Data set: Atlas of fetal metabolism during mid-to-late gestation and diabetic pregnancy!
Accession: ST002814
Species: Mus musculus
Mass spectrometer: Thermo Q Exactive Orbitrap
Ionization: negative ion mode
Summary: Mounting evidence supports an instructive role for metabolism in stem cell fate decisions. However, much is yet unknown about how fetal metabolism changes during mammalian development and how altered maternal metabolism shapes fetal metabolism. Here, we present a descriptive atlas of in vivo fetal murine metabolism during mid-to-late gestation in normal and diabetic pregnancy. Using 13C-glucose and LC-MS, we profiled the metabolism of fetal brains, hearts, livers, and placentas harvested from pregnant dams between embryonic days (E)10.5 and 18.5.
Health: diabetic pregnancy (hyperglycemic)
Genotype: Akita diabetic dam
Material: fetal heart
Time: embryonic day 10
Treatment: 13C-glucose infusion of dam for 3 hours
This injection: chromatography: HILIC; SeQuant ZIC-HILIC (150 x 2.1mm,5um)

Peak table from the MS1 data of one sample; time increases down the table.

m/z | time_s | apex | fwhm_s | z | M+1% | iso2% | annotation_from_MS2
325.164 | 84 | 4.2e5 | 20 | - | - | - |
697.290 | 86 | 5.5e7 | 17 | 1 | 37 | 10 |
653.300 | 86 | 7.2e6 | 22 | 1 | 37 | 8 |
409.311 | 86 | 3.6e6 | 17 | 1 | 31 | - |
77.478 | 86 | 2.7e6 | 17 | - | - | - |
485.391 | 86 | 2.4e6 | 14 | 1 | 32 | - |
681.295 | 86 | 1.8e6 | 19 | - | - | - |
971.571 | 86 | 1.7e6 | 17 | 1 | 75 | - |
678.295 | 86 | 1.5e6 | 19 | 1 | 37 | - |
332.173 | 86 | 1.4e6 | 14 | - | - | - |
77.589 | 86 | 9.1e5 | 17 | - | - | - |
564.343 | 86 | 8.2e5 | 19 | 1 | 59 | - |
77.477 | 86 | 7.7e5 | 22 | - | - | - |
353.215 | 86 | 7.0e5 | 19 | - | - | - |
335.152 | 86 | 6.8e5 | 17 | - | - | - |
326.147 | 86 | 6.7e5 | 36 | - | - | - |
417.210 | 86 | 6.5e5 | 19 | - | - | - |
842.553 | 86 | 5.3e5 | 33 | - | - | - |
333.136 | 86 | 5.2e5 | 11 | - | - | - |
325.311 | 86 | 4.1e5 | 22 | - | - | - |
72.590 | 86 | 3.7e5 | 14 | - | - | - |
485.281 | 89 | 5.6e8 | 25 | 1 | 32 | 6 |
547.282 | 89 | 1.1e8 | 27 | 1 | 33 | 6 |
325.184 | 89 | 5.7e7 | 22 | 1 | 20 | 4 |
339.199 | 89 | 4.0e7 | 22 | 1 | 20 | 4 |
293.179 | 89 | 5.4e6 | 21 | 1 | 17 | - |
483.275 | 89 | 3.4e6 | 22 | 1 | 26 | - |
239.059 | 89 | 3.3e6 | 25 | - | - | - |
335.186 | 89 | 2.6e6 | 25 | - | - | - |
353.200 | 89 | 2.3e6 | 21 | 1 | 20 | 20 |
337.205 | 89 | 1.9e6 | 25 | - | - | - |
470.256 | 89 | 1.9e6 | 25 | 1 | 31 | - |
381.231 | 89 | 1.7e6 | 22 | - | - | - |
255.338 | 89 | 1.4e6 | 27 | - | - | - |
121.321 | 89 | 1.3e6 | 25 | - | - | - |
469.248 | 89 | 1.2e6 | 22 | - | - | - |
397.225 | 89 | 1.1e6 | 19 | - | - | - |
337.311 | 89 | 9.6e5 | 19 | - | - | - |
308.295 | 89 | 8.9e5 | 27 | - | - | - |
311.295 | 89 | 8.7e5 | 24 | - | - | - |
510.284 | 89 | 8.0e5 | 19 | - | - | - |
183.010 | 89 | 7.5e5 | 19 | - | - | - |
349.205 | 89 | 7.0e5 | 19 | - | - | - |
223.028 | 89 | 6.9e5 | 27 | - | - | - |
441.252 | 89 | 6.5e5 | 24 | - | - | - |
353.306 | 89 | 6.1e5 | 19 | - | - | - |
311.142 | 89 | 5.8e5 | 20 | - | - | - |
280.236 | 89 | 5.7e5 | 30 | - | - | - |
487.260 | 89 | 5.7e5 | 16 | - | - | - |
425.257 | 89 | 5.7e5 | 25 | - | - | - |
527.263 | 89 | 5.4e5 | 16 | - | - | - |
250.144 | 89 | 4.0e5 | 25 | - | - | - |
121.572 | 89 | 4.0e5 | 17 | - | - | - |
283.264 | 92 | 2.2e8 | 27 | 1 | 19 | 2 |
311.168 | 92 | 5.2e7 | 21 | 1 | 17 | 5 |
281.248 | 92 | 2.8e7 | 21 | 1 | 19 | - |
297.152 | 92 | 1.6e7 | 21 | 1 | 17 | 4 |
265.148 | 92 | 1.1e7 | 21 | 1 | 13 | 6 |
357.300 | 92 | 8.8e6 | 27 | 1 | 22 | - | C21H41O4-
269.248 | 92 | 5.2e6 | 24 | 1 | 16 | - |
255.280 | 92 | 4.1e6 | 19 | 1 | 17 | - |
255.246 | 92 | 3.9e6 | 21 | - | - | - |
279.233 | 92 | 3.7e6 | 21 | 1 | 18 | - |
255.125 | 92 | 3.3e6 | 27 | - | - | - |
400.306 | 92 | 2.4e6 | 30 | 1 | 26 | - |
275.168 | 92 | 2.4e6 | 16 | - | - | - |
313.078 | 92 | 2.3e6 | 22 | 1 | 18 | - |
303.199 | 92 | 2.1e6 | 21 | - | - | - |
321.210 | 92 | 1.9e6 | 21 | - | - | - |
255.244 | 92 | 1.9e6 | 27 | - | - | - |
401.290 | 92 | 1.9e6 | 27 | 1 | 30 | - |
485.001 | 92 | 1.8e6 | 25 | - | - | - |
227.110 | 92 | 1.7e6 | 19 | - | - | - |
267.232 | 92 | 1.5e6 | 21 | - | - | - |
401.326 | 92 | 1.2e6 | 30 | - | - | - |
279.163 | 92 | 1.2e6 | 16 | - | - | - |
421.225 | 92 | 1.0e6 | 25 | - | - | - |
309.153 | 92 | 9.2e5 | 24 | - | - | - |
431.337 | 92 | 9.1e5 | 32 | - | - | - |
339.290 | 92 | 8.4e5 | 21 | - | - | - |
485.133 | 92 | 7.5e5 | 19 | - | - | - |
337.183 | 92 | 7.4e5 | 19 | - | - | - |
303.233 | 92 | 7.0e5 | 19 | - | - | - |
309.279 | 92 | 6.2e5 | 16 | - | - | - |
473.281 | 92 | 6.0e5 | 19 | - | - | - |
240.059 | 92 | 5.6e5 | 19 | - | - | - |
339.163 | 92 | 5.6e5 | 11 | - | - | - |
307.158 | 92 | 4.9e5 | 16 | - | - | - |
885.548 | 92 | 4.8e5 | 17 | - | - | - |
298.275 | 92 | 4.8e5 | 27 | - | - | - |
70.816 | 92 | 4.5e5 | 24 | - | - | - |
323.295 | 92 | 4.2e5 | 21 | - | - | - |
485.213 | 92 | 4.2e5 | 22 | - | - | - |
241.055 | 92 | 4.1e5 | 27 | - | - | - |
255.232 | 95 | 5.9e8 | 21 | 1 | 17 | 2 |
227.201 | 95 | 3.4e8 | 16 | 1 | 15 | 1 |
447.133 | 95 | 3.6e7 | 19 | 1 | 20 | - |
297.243 | 95 | 2.3e7 | 19 | 1 | 20 | 2 |
269.212 | 95 | 1.9e7 | 16 | 1 | 20 | - |
449.150 | 95 | 1.2e7 | 19 | 1 | 18 | - |
241.217 | 95 | 8.1e6 | 19 | 1 | 17 | - |
253.217 | 95 | 7.1e6 | 19 | 1 | 19 | 51 |
329.269 | 95 | 6.9e6 | 24 | 1 | 20 | - |
311.222 | 95 | 4.2e6 | 16 | 1 | 19 | - |
384.311 | 95 | 3.5e6 | 27 | 1 | 25 | - |
309.174 | 95 | 3.5e6 | 21 | 1 | 16 | - |
356.280 | 95 | 3.3e6 | 27 | 1 | 26 | - |
412.189 | 95 | 2.7e6 | 24 | - | - | - |
371.279 | 95 | 2.5e6 | 21 | - | - | - |
485.253 | 95 | 2.4e6 | 27 | - | - | - |
295.227 | 95 | 2.3e6 | 19 | 1 | 25 | - |
372.274 | 95 | 2.1e6 | 30 | 1 | 27 | - |
585.509 | 95 | 2.0e6 | 13 | 1 | 55 | - |
280.140 | 95 | 2.0e6 | 32 | - | - | - |
280.277 | 95 | 1.8e6 | 30 | - | - | - |
283.228 | 95 | 1.6e6 | 16 | - | - | - |
298.238 | 95 | 1.5e6 | 21 | - | - | - |
239.201 | 95 | 1.5e6 | 19 | - | - | - |
225.185 | 95 | 1.3e6 | 19 | - | - | - |
267.196 | 95 | 1.3e6 | 16 | - | - | - |
403.306 | 95 | 1.1e6 | 24 | - | - | - |
325.274 | 95 | 1.0e6 | 16 | - | - | - |
508.472 | 95 | 9.9e5 | 13 | - | - | - |
70.066 | 95 | 9.0e5 | 30 | - | - | - |
249.149 | 95 | 8.3e5 | 13 | - | - | - |
323.168 | 95 | 8.1e5 | 21 | - | - | - |
613.540 | 95 | 7.8e5 | 16 | - | - | - |
293.212 | 95 | 7.4e5 | 13 | - | - | - |
485.423 | 95 | 7.3e5 | 24 | - | - | - |
486.405 | 95 | 7.1e5 | 27 | - | - | - |
326.270 | 95 | 6.2e5 | 27 | - | - | - |
373.045 | 95 | 5.9e5 | 16 | - | - | - |
343.248 | 95 | 4.7e5 | 16 | - | - | - |
371.113 | 95 | 4.3e5 | 19 | - | - | - |
547.425 | 95 | 4.0e5 | 27 | - | - | - |
119.049 | 95 | 3.7e5 | 19 | - | - | - |
367.231 | 95 | 3.6e5 | 17 | - | - | - |
280.264 | 97 | 4.1e8 | 30 | 1 | 19 | 2 |
278.249 | 97 | 1.5e8 | 27 | 1 | 19 | 2 |
199.169 | 97 | 2.1e7 | 16 | 1 | 12 | - |
248.080 | 97 | 1.5e7 | 19 | 2 | 27 | - |
385.178 | 97 | 1.4e7 | 22 | 1 | 22 | 6 |
205.159 | 97 | 1.4e7 | 24 | 1 | 16 | - |
292.228 | 97 | 1.2e7 | 27 | 1 | 20 | - |
299.259 | 97 | 6.9e6 | 21 | 1 | 19 | - |
271.227 | 97 | 6.2e6 | 13 | 1 | 16 | - |
213.185 | 97 | 4.7e6 | 16 | 1 | 16 | - |
282.280 | 97 | 3.6e6 | 30 | - | - | - |
241.180 | 97 | 2.9e6 | 13 | - | - | - |
283.191 | 97 | 2.8e6 | 16 | - | - | - |
324.254 | 97 | 2.7e6 | 27 | 1 | 25 | - |
227.238 | 97 | 2.6e6 | 19 | - | - | - |
339.228 | 97 | 2.4e6 | 22 | 1 | 20 | - |
255.196 | 97 | 2.2e6 | 16 | - | - | - |
373.295 | 97 | 2.0e6 | 24 | 1 | 24 | - |
255.343 | 97 | 1.8e6 | 27 | - | - | - |
373.259 | 97 | 1.8e6 | 21 | - | - | - |
197.154 | 97 | 1.7e6 | 16 | - | - | - |
239.128 | 97 | 1.7e6 | 13 | - | - | - |
168.988 | 97 | 1.1e6 | 16 | - | - | - |
557.477 | 97 | 1.1e6 | 16 | - | - | - |
249.077 | 97 | 1.1e6 | 24 | - | - | - |
485.154 | 97 | 1.0e6 | 24 | - | - | - |
227.160 | 97 | 1.0e6 | 13 | - | - | - |
782.548 | 97 | 8.3e5 | 19 | 1 | 55 | - |
309.206 | 97 | 7.5e5 | 16 | - | - | - |
871.466 | 97 | 7.5e5 | 19 | - | - | - |
270.207 | 97 | 7.5e5 | 16 | - | - | - |
403.189 | 97 | 7.1e5 | 24 | - | - | - |
297.047 | 97 | 7.0e5 | 27 | - | - | - |
277.165 | 97 | 6.6e5 | 19 | - | - | - |
211.170 | 97 | 6.4e5 | 19 | - | - | - |
428.183 | 97 | 6.3e5 | 24 | - | - | - |
296.315 | 97 | 6.2e5 | 16 | - | - | - |
281.212 | 97 | 6.2e5 | 13 | - | - | - |
268.228 | 97 | 6.2e5 | 16 | - | - | - |
327.253 | 97 | 6.1e5 | 16 | - | - | - |
257.212 | 97 | 6.0e5 | 13 | - | - | - |
315.217 | 97 | 5.9e5 | 13 | - | - | - |
375.274 | 97 | 5.8e5 | 24 | - | - | - |
414.212 | 97 | 5.7e5 | 16 | - | - | - |
281.320 | 97 | 5.5e5 | 22 | - | - | - |
583.358 | 97 | 5.4e5 | 21 | - | - | - |
269.150 | 97 | 5.2e5 | 16 | - | - | - |
91.244 | 97 | 4.8e5 | 16 | - | - | - |
389.291 | 97 | 4.8e5 | 19 | - | - | - |
251.128 | 97 | 4.7e5 | 16 | - | - | - |
253.180 | 97 | 4.7e5 | 13 | - | - | - |
327.163 | 97 | 4.6e5 | 21 | - | - | - |
283.393 | 97 | 4.5e5 | 27 | - | - | - |
139.111 | 97 | 4.4e5 | 22 | - | - | - |
428.206 | 97 | 4.4e5 | 19 | - | - | - |
485.434 | 97 | 4.4e5 | 22 | - | - | - |
336.327 | 97 | 4.4e5 | 27 | - | - | - |
195.138 | 97 | 4.0e5 | 16 | - | - | - |
311.150 | 97 | 4.0e5 | 21 | - | - | - |
154.122 | 97 | 3.9e5 | 19 | - | - | - |
307.193 | 97 | 3.4e5 | 19 | - | - | - |
296.259 | 100 | 9.5e7 | 22 | 1 | 18 | 2 |
294.243 | 100 | 4.2e7 | 22 | 1 | 20 | - |
171.138 | 100 | 3.4e7 | 13 | 1 | 10 | - |
276.233 | 100 | 1.0e7 | 24 | 1 | 21 | - |
310.238 | 100 | 9.9e6 | 22 | 1 | 20 | - |
254.249 | 100 | 8.2e6 | 27 | 1 | 29 | - |
265.108 | 100 | 6.1e6 | 19 | 1 | 16 | - |
401.160 | 100 | 6.0e6 | 22 | 1 | 24 | - |
385.165 | 100 | 6.0e6 | 24 | 1 | 27 | - |
185.154 | 100 | 5.5e6 | 16 | 1 | 12 | - |
355.167 | 100 | 5.1e6 | 24 | 1 | 20 | - |
342.264 | 100 | 4.6e6 | 27 | 1 | 22 | - |
255.276 | 100 | 4.2e6 | 27 | 1 | 16 | - |
308.223 | 100 | 3.9e6 | 24 | 1 | 22 | - |
241.072 | 100 | 3.7e6 | 19 | 2 | 30 | - |
269.139 | 100 | 3.3e6 | 19 | 1 | 16 | - |
211.133 | 100 | 2.9e6 | 19 | - | - | - |
280.280 | 100 | 2.8e6 | 30 | - | - | - |
340.248 | 100 | 2.2e6 | 27 | - | - | - |
255.184 | 100 | 1.8e6 | 16 | - | - | - |
285.206 | 100 | 1.7e6 | 27 | - | - | - |
313.238 | 100 | 1.6e6 | 22 | - | - | - |
145.049 | 100 | 1.5e6 | 19 | - | - | - |
373.233 | 100 | 1.5e6 | 22 | - | - | - |
324.218 | 100 | 1.4e6 | 24 | - | - | - |
283.315 | 100 | 1.3e6 | 32 | - | - | - |
323.233 | 100 | 1.3e6 | 22 | - | - | - |
226.217 | 100 | 1.3e6 | 22 | - | - | - |
183.138 | 100 | 1.2e6 | 13 | - | - | - |
184.097 | 100 | 1.0e6 | 11 | - | - | - |
255.160 | 100 | 9.0e5 | 16 | - | - | - |
332.236 | 100 | 8.8e5 | 16 | - | - | - |
322.238 | 100 | 8.7e5 | 27 | - | - | - |
346.215 | 100 | 8.5e5 | 19 | - | - | - |
269.175 | 100 | 7.8e5 | 13 | - | - | - |
429.155 | 100 | 7.2e5 | 19 | - | - | - |
225.149 | 100 | 7.0e5 | 11 | - | - | - |
247.071 | 100 | 6.7e5 | 11 | - | - | - |
209.154 | 100 | 6.6e5 | 11 | - | - | - |
299.026 | 100 | 6.1e5 | 21 | - | - | - |
251.201 | 100 | 6.1e5 | 27 | - | - | - |
182.154 | 100 | 6.0e5 | 24 | - | - | - |
283.207 | 100 | 5.9e5 | 22 | - | - | - |
337.249 | 100 | 5.6e5 | 16 | - | - | - |
256.279 | 100 | 5.6e5 | 30 | - | - | - |
501.276 | 100 | 5.2e5 | 30 | - | - | - |
463.164 | 100 | 5.1e5 | 22 | - | - | - |
278.194 | 100 | 5.1e5 | 22 | - | - | - |
237.149 | 100 | 5.1e5 | 24 | - | - | - |
297.207 | 100 | 4.9e5 | 19 | - | - | - |
503.227 | 100 | 4.7e5 | 22 | - | - | - |
903.444 | 100 | 4.4e5 | 22 | - | - | - |
399.144 | 100 | 3.5e5 | 16 | - | - | - |
417.155 | 103 | 3.3e7 | 19 | 1 | 25 | 5 |
314.270 | 103 | 1.0e7 | 19 | 1 | 19 | - |
312.254 | 103 | 8.6e6 | 19 | 1 | 22 | - |
165.040 | 103 | 4.8e6 | 33 | - | - | - |
253.144 | 103 | 4.0e6 | 16 | - | - | - |
213.149 | 103 | 2.8e6 | 16 | - | - | - |
326.233 | 103 | 2.1e6 | 22 | 1 | 26 | - |
198.185 | 103 | 2.0e6 | 22 | - | - | - |
169.122 | 103 | 2.0e6 | 13 | - | - | - |
255.123 | 103 | 1.9e6 | 21 | - | - | - |
286.274 | 103 | 1.4e6 | 24 | - | - | - |
412.176 | 103 | 1.3e6 | 22 | - | - | - |
323.269 | 103 | 1.3e6 | 22 | - | - | - |
306.207 | 103 | 1.3e6 | 22 | - | - | - |
280.386 | 103 | 1.2e6 | 21 | - | - | - |
290.212 | 103 | 1.1e6 | 22 | - | - | - |
321.254 | 103 | 9.7e5 | 19 | - | - | - |
149.023 | 103 | 9.0e5 | 19 | - | - | - |
460.160 | 103 | 8.3e5 | 16 | - | - | - |
234.064 | 103 | 8.3e5 | 16 | - | - | - |
229.180 | 103 | 8.2e5 | 19 | - | - | - |
227.290 | 103 | 8.1e5 | 24 | - | - | - |
251.140 | 103 | 7.6e5 | 19 | - | - | - |
356.244 | 103 | 7.3e5 | 19 | - | - | - |
210.149 | 103 | 7.3e5 | 22 | - | - | - |
780.533 | 103 | 6.8e5 | 16 | - | - | - |
315.254 | 103 | 6.4e5 | 19 | - | - | - |
355.223 | 103 | 6.2e5 | 19 | - | - | - |
283.388 | 103 | 5.8e5 | 27 | - | - | - |
221.154 | 103 | 5.3e5 | 22 | - | - | - |
278.124 | 103 | 5.1e5 | 24 | - | - | - |
166.039 | 103 | 5.0e5 | 30 | - | - | - |
85.028 | 103 | 5.0e5 | 32 | - | - | - |
330.264 | 103 | 5.0e5 | 13 | - | - | - |
297.170 | 103 | 4.9e5 | 24 | - | - | - |
215.139 | 103 | 4.8e5 | 11 | - | - | - |
340.212 | 103 | 4.2e5 | 19 | - | - | - |
225.112 | 103 | 3.6e5 | 19 | - | - | - |
157.122 | 105 | 3.8e7 | 13 | 1 | 9 | - |
155.106 | 105 | 6.1e6 | 13 | 1 | 7 | - |
199.133 | 105 | 2.9e6 | 16 | - | - | - |
201.124 | 105 | 1.7e6 | 16 | - | - | - |
241.144 | 105 | 1.1e6 | 22 | - | - | - |
341.243 | 105 | 1.1e6 | 16 | - | - | - |
155.070 | 105 | 1.0e6 | 19 | - | - | - |
208.133 | 105 | 9.9e5 | 19 | - | - | - |
184.133 | 105 | 9.5e5 | 24 | - | - | - |
249.170 | 105 | 8.1e5 | 13 | - | - | - |
196.133 | 105 | 7.8e5 | 19 | - | - | - |
287.222 | 105 | 6.2e5 | 13 | - | - | - |
197.117 | 105 | 6.0e5 | 16 | - | - | - |
257.139 | 105 | 5.8e5 | 22 | - | - | - |
143.106 | 108 | 1.7e8 | 13 | 1 | 8 | - |
328.249 | 108 | 1.3e7 | 16 | 1 | 19 | - |
170.117 | 108 | 6.7e6 | 19 | 1 | 10 | - |
433.150 | 108 | 1.6e6 | 19 | 1 | 27 | - |
307.212 | 108 | 1.3e6 | 19 | - | - | - |
227.128 | 108 | 1.3e6 | 19 | - | - | - |
99.044 | 108 | 1.1e6 | 19 | - | - | - |
255.207 | 108 | 1.0e6 | 24 | - | - | - |
239.092 | 108 | 1.0e6 | 13 | - | - | - |
182.118 | 108 | 9.1e5 | 24 | - | - | - |
342.228 | 108 | 9.0e5 | 22 | - | - | - |
255.197 | 108 | 7.7e5 | 16 | - | - | - |
215.164 | 108 | 7.6e5 | 16 | - | - | - |
299.222 | 108 | 7.5e5 | 19 | - | - | - |
151.039 | 108 | 6.8e5 | 39 | - | - | - |
358.186 | 108 | 6.4e5 | 11 | - | - | - |
247.155 | 108 | 5.2e5 | 13 | - | - | - |
195.102 | 108 | 5.1e5 | 16 | - | - | - |
139.075 | 108 | 4.9e5 | 16 | - | - | - |
369.312 | 108 | 4.8e5 | 13 | - | - | - |
327.301 | 108 | 4.3e5 | 11 | - | - | - |
177.091 | 108 | 4.3e5 | 16 | - | - | - |
285.133 | 108 | 3.5e5 | 16 | - | - | - |
163.075 | 111 | 3.5e7 | 11 | 1 | 10 | - |
148.951 | 111 | 1.5e7 | 13 | - | - | - |
233.076 | 111 | 1.0e7 | 11 | 2 | 22 | - |
239.176 | 111 | 5.3e6 | 13 | 1 | 18 | - |
141.091 | 111 | 4.5e6 | 13 | - | - | - |
467.159 | 111 | 3.6e6 | 11 | 1 | 20 | - |
185.117 | 111 | 3.3e6 | 16 | - | - | - |
299.270 | 111 | 2.4e6 | 13 | 1 | 16 | - |
242.176 | 111 | 2.4e6 | 11 | - | - | - |
341.280 | 111 | 2.3e6 | 13 | 1 | 24 | - |
201.149 | 111 | 8.8e5 | 13 | - | - | - |
556.324 | 111 | 8.0e5 | 16 | - | - | - |
150.947 | 111 | 6.9e5 | 13 | - | - | - |
162.019 | 111 | 6.0e5 | 19 | - | - | - |
224.128 | 111 | 5.4e5 | 27 | - | - | - |
121.028 | 113 | 9.4e6 | 13 | - | - | - |
431.134 | 113 | 4.9e6 | 13 | 1 | 25 | - |
227.176 | 113 | 3.8e6 | 11 | - | - | - |
232.068 | 113 | 3.3e6 | 11 | - | - | - |
159.101 | 113 | 2.0e6 | 16 | - | - | - |
415.139 | 113 | 1.9e6 | 24 | - | - | - |
465.144 | 113 | 1.8e6 | 13 | - | - | - |
173.117 | 113 | 1.3e6 | 16 | - | - | - |
213.112 | 113 | 1.3e6 | 11 | - | - | - |
253.071 | 113 | 1.3e6 | 11 | - | - | - |
156.102 | 113 | 1.2e6 | 16 | - | - | - |
344.244 | 113 | 1.1e6 | 16 | - | - | - |
145.122 | 113 | 9.7e5 | 11 | - | - | - |
357.239 | 113 | 9.5e5 | 11 | - | - | - |
168.102 | 113 | 8.0e5 | 13 | - | - | - |
183.102 | 113 | 5.9e5 | 16 | - | - | - |
445.114 | 113 | 5.2e5 | 13 | - | - | - |
255.135 | 113 | 4.8e5 | 13 | - | - | - |
241.107 | 113 | 4.0e5 | 16 | - | - | - |
358.223 | 113 | 4.0e5 | 22 | - | - | - |
175.133 | 113 | 3.5e5 | 13 | - | - | - |
190.144 | 116 | 3.8e7 | 11 | 1 | 9 | - |
129.091 | 116 | 1.8e7 | 11 | - | - | - |
171.102 | 116 | 4.7e6 | 13 | - | - | - |
360.239 | 116 | 2.5e6 | 11 | - | - | - |
172.133 | 116 | 2.5e6 | 8 | - | - | - |
288.181 | 116 | 2.2e6 | 11 | - | - | - |
127.075 | 116 | 2.0e6 | 11 | - | - | - |
213.160 | 116 | 1.9e6 | 8 | - | - | - |
300.181 | 116 | 1.9e6 | 8 | - | - | - |
187.133 | 116 | 1.7e6 | 24 | - | - | - |
164.977 | 116 | 1.7e6 | 11 | - | - | - |
165.018 | 116 | 1.4e6 | 11 | - | - | - |
145.086 | 116 | 1.4e6 | 8 | - | - | - |
187.097 | 116 | 1.0e6 | 19 | - | - | - |
311.077 | 116 | 9.6e5 | 11 | - | - | - |
228.160 | 116 | 9.1e5 | 11 | - | - | - |
169.086 | 116 | 7.6e5 | 24 | - | - | - |
201.112 | 116 | 6.7e5 | 16 | - | - | - |
154.086 | 116 | 6.5e5 | 13 | - | - | - |
240.123 | 116 | 6.3e5 | 19 | - | - | - |
194.988 | 116 | 5.2e5 | 11 | - | - | - |
226.144 | 116 | 5.1e5 | 24 | - | - | - |
175.096 | 116 | 4.6e5 | 8 | - | - | - |
229.144 | 116 | 4.4e5 | 22 | - | - | - |
211.097 | 116 | 4.3e5 | 13 | - | - | - |
189.112 | 116 | 4.3e5 | 8 | - | - | - |
179.034 | 116 | 3.7e5 | 11 | - | - | - |
281.102 | 116 | 3.6e5 | 16 | - | - | - |
197.081 | 116 | 3.4e5 | 11 | - | - | - |
215.128 | 116 | 3.4e5 | 22 | - | - | - |
167.070 | 116 | 3.4e5 | 13 | - | - | - |
199.144 | 119 | 8.7e7 | 11 | 1 | 11 | - |
135.044 | 119 | 4.1e7 | 19 | 1 | 8 | - |
115.075 | 119 | 3.2e7 | 11 | 1 | 5 | - |
275.068 | 119 | 7.5e6 | 8 | - | - | - |
181.134 | 119 | 5.3e6 | 16 | 1 | 11 | - |
129.054 | 119 | 5.0e6 | 8 | - | - | - |
254.116 | 119 | 4.2e6 | 11 | - | - | - |
